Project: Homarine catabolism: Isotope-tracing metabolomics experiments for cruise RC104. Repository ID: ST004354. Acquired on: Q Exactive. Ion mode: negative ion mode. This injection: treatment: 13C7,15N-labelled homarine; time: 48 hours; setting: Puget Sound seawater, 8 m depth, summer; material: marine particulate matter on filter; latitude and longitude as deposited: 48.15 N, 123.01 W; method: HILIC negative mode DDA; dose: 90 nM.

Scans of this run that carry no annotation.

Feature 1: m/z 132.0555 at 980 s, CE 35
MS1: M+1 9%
strong (>30%): 67.0289 91.0289 105.0446 132.0556
medium (5-30%): 64.0180 65.0133 74.9925 81.0445
weak (<5%): 50.0024 90.0167

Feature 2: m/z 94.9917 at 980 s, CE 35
strong (>30%): 76.9688
medium (5-30%): 94.9917

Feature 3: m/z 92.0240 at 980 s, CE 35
strong (>30%): 65.0133 92.0241
medium (5-30%): 50.0023

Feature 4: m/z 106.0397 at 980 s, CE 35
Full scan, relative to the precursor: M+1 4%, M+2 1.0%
strong (>30%): 106.0398
medium (5-30%): 64.0180 65.0133
weak (<5%): 79.0289

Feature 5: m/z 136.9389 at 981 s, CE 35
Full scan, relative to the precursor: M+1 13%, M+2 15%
strong (>30%): 136.9390
weak (<5%): 136.8620 136.8908

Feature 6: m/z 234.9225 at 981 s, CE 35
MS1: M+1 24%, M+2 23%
strong (>30%): 136.9390 194.9299 234.9229
medium (5-30%): 177.0913 218.0944 220.1465
weak (<5%): 74.9926 152.9167 154.9117 176.9318 207.1384 208.9494 220.0971

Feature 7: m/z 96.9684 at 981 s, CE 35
strong (>30%): 79.9561

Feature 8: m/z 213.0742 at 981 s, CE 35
strong (>30%): 213.0779
medium (5-30%): 63.9612 64.9690 147.0998 149.1154
weak (<5%): 65.9684 92.0493 93.0526 136.0426 137.0462 141.0004 142.0040 156.0116 157.0151

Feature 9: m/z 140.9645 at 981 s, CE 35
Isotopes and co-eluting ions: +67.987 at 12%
strong (>30%): 74.9925
medium (5-30%): 63.9612

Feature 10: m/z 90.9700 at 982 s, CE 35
strong (>30%): 90.9701
medium (5-30%): 50.0024 74.9895
weak (<5%): 59.9661 64.0180 76.0510 83.0563

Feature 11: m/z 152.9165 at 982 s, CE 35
strong (>30%): 152.9166
weak (<5%): 74.9925 78.9577 111.0553

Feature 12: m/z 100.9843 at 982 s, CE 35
strong (>30%): 56.9946 58.0286 74.9926
medium (5-30%): 59.0320

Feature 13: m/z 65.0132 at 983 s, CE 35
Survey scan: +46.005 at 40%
strong (>30%): 65.0133
weak (<5%): 64.0054 64.9691

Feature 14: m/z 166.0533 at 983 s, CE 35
strong (>30%): 79.9561 166.0535
weak (<5%): 80.9639 81.0446 82.0398 90.0084 97.0393 122.0315 124.0505 139.0501

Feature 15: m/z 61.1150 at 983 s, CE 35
strong (>30%): 60.9919

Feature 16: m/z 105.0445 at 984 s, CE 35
strong (>30%): 105.0446
medium (5-30%): 64.0180 65.0133
weak (<5%): 63.9472 79.9053 79.9106

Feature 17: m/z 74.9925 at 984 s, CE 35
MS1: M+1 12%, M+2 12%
strong (>30%): 74.9925
weak (<5%): 59.9661

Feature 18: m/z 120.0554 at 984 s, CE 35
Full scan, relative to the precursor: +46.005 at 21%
strong (>30%): 120.0555
weak (<5%): 61.9871 65.0133 65.9971 79.0289 94.9918 105.0320

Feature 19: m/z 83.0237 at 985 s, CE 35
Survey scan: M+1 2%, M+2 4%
strong (>30%): 83.0238
weak (<5%): 56.0004 65.0132 65.9973 68.0003

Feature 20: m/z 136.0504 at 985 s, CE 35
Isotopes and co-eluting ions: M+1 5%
strong (>30%): 65.0133 96.0317 106.0397 109.0396 136.0507
medium (5-30%): 58.9838 59.9908 63.9611 67.0288 67.0308 94.0398 95.0237 118.0397

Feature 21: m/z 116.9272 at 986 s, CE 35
strong (>30%): 116.9273
medium (5-30%): 90.0084 99.9245
weak (<5%): 73.0282

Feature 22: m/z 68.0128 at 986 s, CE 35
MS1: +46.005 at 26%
strong (>30%): 50.0024 68.0129
weak (<5%): 65.9973

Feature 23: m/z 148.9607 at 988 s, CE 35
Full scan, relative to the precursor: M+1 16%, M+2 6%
strong (>30%): 74.9925 148.9609
weak (<5%): 81.0445 106.0400

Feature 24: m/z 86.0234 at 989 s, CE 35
strong (>30%): 86.0235
medium (5-30%): 56.5514 61.7933 69.3537 69.3931

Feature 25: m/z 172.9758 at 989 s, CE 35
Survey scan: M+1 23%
strong (>30%): 74.9925 132.9832 172.9760
medium (5-30%): 65.0133 90.9700 91.0289 106.0398 119.0239 132.0556 146.0350 154.9468 154.9588
weak (<5%): 133.9839 146.0713

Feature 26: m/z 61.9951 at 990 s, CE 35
strong (>30%): 61.9871
medium (5-30%): 61.9951
weak (<5%): 60.9919

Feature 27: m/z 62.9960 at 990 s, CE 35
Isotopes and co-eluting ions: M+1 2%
strong (>30%): 62.9961
weak (<5%): 60.9919

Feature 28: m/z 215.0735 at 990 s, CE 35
strong (>30%): 215.0735
medium (5-30%): 65.9570 66.9648 147.0998 148.9608 149.1154
weak (<5%): 92.0492 93.0526 138.0385 142.9964 143.9997 144.0079 159.0106 174.9404

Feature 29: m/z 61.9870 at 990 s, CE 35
strong (>30%): 61.9871
medium (5-30%): 61.9951

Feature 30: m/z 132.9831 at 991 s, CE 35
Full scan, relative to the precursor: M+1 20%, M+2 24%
strong (>30%): 132.9832
medium (5-30%): 74.9925
weak (<5%): 65.0133 67.0290 71.0124 82.0397 91.0289 92.0241 92.0322 93.0000 106.0398 115.0024

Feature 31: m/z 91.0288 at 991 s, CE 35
strong (>30%): 74.9895 91.0289
medium (5-30%): 50.0024 64.0180
weak (<5%): 59.9661

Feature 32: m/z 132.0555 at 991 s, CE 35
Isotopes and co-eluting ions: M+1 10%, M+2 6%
strong (>30%): 67.0289 91.0289 105.0446 132.0556
medium (5-30%): 64.0181 65.0133 74.9925 81.0445
weak (<5%): 77.0132 92.9999

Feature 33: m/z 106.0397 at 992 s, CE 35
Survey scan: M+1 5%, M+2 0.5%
strong (>30%): 106.0398
medium (5-30%): 64.0180 65.0132
weak (<5%): 61.9766 87.9242 101.9743

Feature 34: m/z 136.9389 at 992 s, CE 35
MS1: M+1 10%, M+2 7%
strong (>30%): 136.9389
weak (<5%): 78.9577

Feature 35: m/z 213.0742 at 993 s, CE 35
strong (>30%): 213.0779
medium (5-30%): 63.9612 64.9690 147.0998 149.1155
weak (<5%): 65.9684 92.0493 93.0527 136.0426 137.0464 141.0005 142.0040 156.0116 157.0152

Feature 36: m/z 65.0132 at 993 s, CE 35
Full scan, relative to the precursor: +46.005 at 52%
strong (>30%): 65.0132
weak (<5%): 64.0054 64.9691

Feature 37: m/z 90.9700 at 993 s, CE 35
strong (>30%): 90.9700
medium (5-30%): 50.0024 74.9895
weak (<5%): 59.9661 64.0180 85.9167

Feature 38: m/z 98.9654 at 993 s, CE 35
strong (>30%): 98.9628
medium (5-30%): 81.9519

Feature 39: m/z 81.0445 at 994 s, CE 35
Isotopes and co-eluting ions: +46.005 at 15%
strong (>30%): 81.0446
medium (5-30%): 64.0180 65.0133

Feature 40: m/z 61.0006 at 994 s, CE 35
strong (>30%): 60.9919

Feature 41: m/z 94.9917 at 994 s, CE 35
strong (>30%): 76.9688
medium (5-30%): 94.9917

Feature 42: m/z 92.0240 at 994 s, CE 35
strong (>30%): 65.0132 92.0240
medium (5-30%): 50.0024

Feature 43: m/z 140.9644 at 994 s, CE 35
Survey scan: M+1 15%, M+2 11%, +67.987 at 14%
strong (>30%): 74.9925
medium (5-30%): 63.9612

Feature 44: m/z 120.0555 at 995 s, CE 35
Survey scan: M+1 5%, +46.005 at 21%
strong (>30%): 120.0555
medium (5-30%): 94.9917
weak (<5%): 61.9871 65.0133 79.0288 105.0319 117.8403

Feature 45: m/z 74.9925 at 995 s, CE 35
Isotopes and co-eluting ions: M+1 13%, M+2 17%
strong (>30%): 74.9925

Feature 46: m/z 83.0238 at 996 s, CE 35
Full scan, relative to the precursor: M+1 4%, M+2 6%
strong (>30%): 83.0238
weak (<5%): 65.0132

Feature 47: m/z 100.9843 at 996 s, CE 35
strong (>30%): 58.0285 74.9926
medium (5-30%): 56.9945 60.9918 76.9187

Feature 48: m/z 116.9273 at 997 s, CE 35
strong (>30%): 116.9273
medium (5-30%): 73.0282 90.0085 99.9245
weak (<5%): 59.0126 76.9901

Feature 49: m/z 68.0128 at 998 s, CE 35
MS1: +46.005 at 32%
strong (>30%): 50.0024 68.0129
weak (<5%): 65.9973

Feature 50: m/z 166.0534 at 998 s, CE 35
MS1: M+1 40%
strong (>30%): 79.9561 166.0535
medium (5-30%): 97.0394 124.0506
weak (<5%): 65.0132 74.9924 80.9638 81.0446 82.0397 122.0318 125.0345

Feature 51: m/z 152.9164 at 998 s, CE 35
strong (>30%): 152.9166
weak (<5%): 74.9926 78.9578 82.0286 134.9595

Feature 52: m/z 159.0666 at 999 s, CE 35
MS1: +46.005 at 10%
strong (>30%): 65.0133 74.9925 78.9176 106.0398 118.9408 132.0556 159.0667
medium (5-30%): 76.9900 89.0131 91.0287 93.0526 118.0398 119.0475 136.9516

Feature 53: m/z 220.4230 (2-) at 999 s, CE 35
strong (>30%): 74.9925
medium (5-30%): 75.6493 86.6859 104.6978 111.2748 112.7502 203.9637 216.9393 229.9300 260.9236 265.0804 288.9566 314.8790 334.0365

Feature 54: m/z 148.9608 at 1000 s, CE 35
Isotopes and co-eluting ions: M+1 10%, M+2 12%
strong (>30%): 74.9925 148.9608
weak (<5%): 106.0397

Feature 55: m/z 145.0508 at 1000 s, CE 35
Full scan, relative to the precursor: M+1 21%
strong (>30%): 118.0398 145.0507
medium (5-30%): 65.0132 77.0132 83.0490 100.9247 101.0595 104.0240
weak (<5%): 51.9146 71.0287 111.9925

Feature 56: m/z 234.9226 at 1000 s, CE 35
strong (>30%): 194.9300 234.9230
medium (5-30%): 136.9390 177.0915 218.0945
weak (<5%): 120.0003 152.9169 207.1387 220.0870 220.1463 221.9188 221.9309

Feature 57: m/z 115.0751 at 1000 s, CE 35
strong (>30%): 115.0752
medium (5-30%): 59.0127 71.0126 71.0490 73.0395 74.9926 89.0135 97.9302

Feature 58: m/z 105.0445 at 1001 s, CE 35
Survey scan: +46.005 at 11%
strong (>30%): 105.0445
medium (5-30%): 64.0180 65.0132
weak (<5%): 78.0337 79.0287

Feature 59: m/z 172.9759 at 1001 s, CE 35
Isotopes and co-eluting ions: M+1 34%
strong (>30%): 74.9926 132.9832 172.9760
medium (5-30%): 65.0133 90.9701 91.0290 119.0239 132.0556 146.0351 154.9467 154.9588
weak (<5%): 67.0289 81.0445 146.0714

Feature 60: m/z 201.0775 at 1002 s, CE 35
strong (>30%): 74.9924 76.9901 134.9807 137.0345 174.0666 174.9732 201.0773
medium (5-30%): 65.0133 114.9160 121.0401 132.0558 133.0395 152.0503 174.0771

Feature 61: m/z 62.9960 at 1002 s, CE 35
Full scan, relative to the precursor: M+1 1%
strong (>30%): 62.9961

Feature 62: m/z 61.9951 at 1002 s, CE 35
strong (>30%): 61.9871 61.9951

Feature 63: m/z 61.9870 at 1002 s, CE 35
strong (>30%): 61.9871
medium (5-30%): 61.9951

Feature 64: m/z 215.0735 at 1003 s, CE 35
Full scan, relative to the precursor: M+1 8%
strong (>30%): 215.0735
medium (5-30%): 65.9570 66.9648 143.9997 147.0998 148.9608 149.1155
weak (<5%): 92.0493 93.0526 139.0419 142.9963 144.0080 159.0108 174.9403

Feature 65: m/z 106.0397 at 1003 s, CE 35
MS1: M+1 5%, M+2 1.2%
strong (>30%): 106.0398
medium (5-30%): 64.0180 65.0132
weak (<5%): 79.0288

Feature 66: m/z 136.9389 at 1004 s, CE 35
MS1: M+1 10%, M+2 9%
strong (>30%): 136.9389
weak (<5%): 78.9577

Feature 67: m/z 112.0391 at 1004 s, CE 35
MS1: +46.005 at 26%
strong (>30%): 58.9889 68.9946 100.0880 112.0393
medium (5-30%): 60.9275 67.0288

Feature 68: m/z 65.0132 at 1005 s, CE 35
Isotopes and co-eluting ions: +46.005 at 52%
strong (>30%): 65.0133
weak (<5%): 64.0055 64.9690

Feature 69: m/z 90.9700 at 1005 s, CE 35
strong (>30%): 90.9701
medium (5-30%): 50.0024 74.9895
weak (<5%): 54.9991 59.9660 64.0180 64.0684 64.0803 71.0900 75.9943 81.1101

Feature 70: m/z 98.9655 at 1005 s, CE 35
strong (>30%): 98.9628
medium (5-30%): 81.9519

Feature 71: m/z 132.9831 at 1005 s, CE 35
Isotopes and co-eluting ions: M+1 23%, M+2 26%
strong (>30%): 132.9833
medium (5-30%): 74.9926 93.0001
weak (<5%): 65.0133 67.0289 82.0398 91.0291 92.0241 92.0322 106.0398 115.0023

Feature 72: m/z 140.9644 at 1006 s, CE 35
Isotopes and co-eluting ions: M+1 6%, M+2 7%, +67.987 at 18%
strong (>30%): 74.9925
medium (5-30%): 63.9612

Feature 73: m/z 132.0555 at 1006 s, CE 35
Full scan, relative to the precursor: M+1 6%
strong (>30%): 67.0289 91.0289 105.0445 132.0556
medium (5-30%): 65.0133 74.9926 81.0445 92.9999
weak (<5%): 64.0179 77.0133 106.0398

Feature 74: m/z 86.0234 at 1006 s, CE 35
strong (>30%): 86.0235
medium (5-30%): 63.8098 69.2710 72.3374 72.3423

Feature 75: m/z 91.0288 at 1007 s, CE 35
strong (>30%): 74.9895 91.0289
medium (5-30%): 50.0023
weak (<5%): 59.9268 59.9660 64.0181 64.0386 75.9611

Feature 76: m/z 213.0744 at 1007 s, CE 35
strong (>30%): 213.0778
medium (5-30%): 63.9612 64.9690 147.0997 149.1154
weak (<5%): 92.0493 93.0526 136.0426 137.0464 141.0004 142.0041 148.1121 156.0112 157.0153

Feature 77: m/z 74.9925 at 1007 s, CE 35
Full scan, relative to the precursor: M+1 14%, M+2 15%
strong (>30%): 74.9925

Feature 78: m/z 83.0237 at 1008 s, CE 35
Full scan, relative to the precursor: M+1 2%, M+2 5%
strong (>30%): 83.0238
weak (<5%): 65.0133 65.9973 68.0002

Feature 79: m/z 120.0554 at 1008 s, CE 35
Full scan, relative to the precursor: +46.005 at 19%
strong (>30%): 120.0555
medium (5-30%): 94.9917
weak (<5%): 51.9565 61.9871 65.0133 79.0289 79.9560 93.0083 105.0315

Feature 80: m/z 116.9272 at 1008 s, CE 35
strong (>30%): 116.9273
medium (5-30%): 99.9245
weak (<5%): 59.0126 73.0282 90.0085

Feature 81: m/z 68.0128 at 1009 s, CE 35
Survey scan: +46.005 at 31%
strong (>30%): 50.0024 68.0129
weak (<5%): 65.9973

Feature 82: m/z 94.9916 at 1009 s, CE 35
strong (>30%): 76.9688
medium (5-30%): 94.9917

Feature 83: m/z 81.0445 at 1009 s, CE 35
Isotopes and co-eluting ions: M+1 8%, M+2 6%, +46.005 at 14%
strong (>30%): 81.0445
medium (5-30%): 65.0132
weak (<5%): 64.0180

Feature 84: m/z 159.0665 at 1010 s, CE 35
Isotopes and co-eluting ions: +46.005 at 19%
strong (>30%): 65.0133 74.9925 78.9176 106.0398 118.9408 132.0556 159.0666
medium (5-30%): 76.9901 90.0085 91.0289 93.0527 118.0399 119.0477 136.9513

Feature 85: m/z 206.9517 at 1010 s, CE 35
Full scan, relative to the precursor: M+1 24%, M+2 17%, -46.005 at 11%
strong (>30%): 206.9518
medium (5-30%): 132.9833
weak (<5%): 74.9926 136.9388 148.9610 188.9411 193.9216 195.9287

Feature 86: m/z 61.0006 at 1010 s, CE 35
strong (>30%): 60.9919

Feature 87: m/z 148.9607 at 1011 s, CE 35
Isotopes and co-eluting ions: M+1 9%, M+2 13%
strong (>30%): 74.9925 148.9609
weak (<5%): 106.0398

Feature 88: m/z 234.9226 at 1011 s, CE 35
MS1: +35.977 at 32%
strong (>30%): 194.9299 234.9230
medium (5-30%): 136.9388 177.0912 218.0946 220.1465
weak (<5%): 74.9925 98.9430 176.9323 194.9691 208.9505 217.1102

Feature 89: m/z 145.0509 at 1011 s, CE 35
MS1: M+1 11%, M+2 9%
strong (>30%): 118.0399 145.0510
medium (5-30%): 77.0132 100.9246
weak (<5%): 66.9980 101.0593 104.0242 116.8456 139.9968

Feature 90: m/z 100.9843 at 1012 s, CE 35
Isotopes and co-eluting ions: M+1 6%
strong (>30%): 56.9946 58.0286 74.9926
medium (5-30%): 60.9919 76.9137

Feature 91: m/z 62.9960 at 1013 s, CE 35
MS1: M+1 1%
strong (>30%): 62.9961
